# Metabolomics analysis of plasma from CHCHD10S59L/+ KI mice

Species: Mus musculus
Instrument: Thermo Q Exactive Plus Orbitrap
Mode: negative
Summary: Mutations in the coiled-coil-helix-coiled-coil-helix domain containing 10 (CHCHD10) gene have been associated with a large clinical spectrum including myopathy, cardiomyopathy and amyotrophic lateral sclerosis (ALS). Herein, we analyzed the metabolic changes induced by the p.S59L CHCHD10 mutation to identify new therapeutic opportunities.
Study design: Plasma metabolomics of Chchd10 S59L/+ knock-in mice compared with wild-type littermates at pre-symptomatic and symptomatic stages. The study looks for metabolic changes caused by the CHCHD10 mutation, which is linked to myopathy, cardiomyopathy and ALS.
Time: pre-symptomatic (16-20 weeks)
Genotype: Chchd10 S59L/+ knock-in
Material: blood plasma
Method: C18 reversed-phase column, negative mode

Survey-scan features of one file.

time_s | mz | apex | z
852 | 597.359 | 2.0e6 | 1
853 | 117.918 | 1.5e6 | -
856 | 117.918 | 1.5e6 | -
857 | 117.918 | 1.5e6 | -
858 | 852.563 | 2.8e6 | 1
859 | 117.918 | 1.4e6 | -
862 | 570.369 | 3.3e6 | -
862 | 637.354 | 2.3e6 | -
862 | 117.918 | 1.4e6 | -
862 | 327.291 | 3.8e6 | 1
864 | 568.363 | 5.4e7 | 1
864 | 636.351 | 7.2e6 | -
864 | 704.338 | 2.5e6 | -
866 | 323.221 | 2.9e6 | 1
866 | 391.209 | 1.8e6 | 1
866 | 355.159 | 5.1e6 | 1
866 | 255.233 | 4.5e6 | -
866 | 385.192 | 1.3e6 | -
868 | 117.918 | 1.4e6 | -
871 | 117.918 | 1.6e6 | -
872 | 594.379 | 2.0e6 | -
872 | 117.918 | 1.6e6 | -
874 | 117.918 | 1.5e6 | -
876 | 381.175 | 3.9e6 | 1
876 | 411.207 | 1.2e6 | 1
876 | 349.237 | 2.6e6 | 1
877 | 281.249 | 9.9e6 | 1
877 | 417.224 | 2.0e6 | 1
878 | 293.180 | 9.7e6 | 1
878 | 117.918 | 1.4e6 | -
883 | 117.918 | 1.7e6 | -
890 | 131.943 | 1.2e6 | -
904 | 447.135 | 3.9e6 | -
905 | 283.265 | 2.9e6 | 1
905 | 351.252 | 1.3e6 | 1
906 | 383.190 | 4.2e6 | 1
910 | 835.556 | 1.5e6 | 1
910 | 596.395 | 1.1e6 | 1
911 | 834.552 | 3.0e6 | -
914 | 131.943 | 1.2e6 | -
914 | 325.185 | 2.6e6 | 1
917 | 832.537 | 4.8e6 | 1
927 | 666.061 | 2.4e6 | -
930 | 667.064 | 1.1e6 | -
933 | 818.557 | 3.1e6 | 1
935 | 564.346 | 1.5e6 | 1
944 | 860.568 | 1.7e6 | -
948 | 816.542 | 2.3e6 | 1
948 | 457.373 | 8.0e6 | 1
948 | 385.315 | 1.3e6 | 1
954 | 337.206 | 1.8e6 | 1
972 | 535.386 | 1.5e6 | -
983 | 519.391 | 1.2e6 | 1
987 | 99.925 | 1.0e7 | -
987 | 100.925 | 1.1e6 | -
987 | 115.920 | 1.5e8 | -
987 | 130.943 | 3.5e7 | 1
987 | 116.920 | 1.8e7 | -
987 | 113.925 | 7.9e6 | -
987 | 117.918 | 4.3e6 | 1
987 | 132.922 | 4.2e6 | -
987 | 549.402 | 4.2e6 | 1
987 | 131.943 | 3.8e6 | 1
987 | 144.923 | 3.7e6 | -
987 | 530.271 | 3.6e6 | 1
987 | 486.279 | 2.6e6 | 1
987 | 128.949 | 1.7e6 | -
987 | 514.276 | 1.5e6 | -
987 | 485.274 | 4.9e6 | -
987 | 381.232 | 4.4e6 | 1
987 | 337.206 | 1.1e6 | 1
988 | 117.927 | 2.0e6 | -
988 | 117.924 | 1.2e6 | -
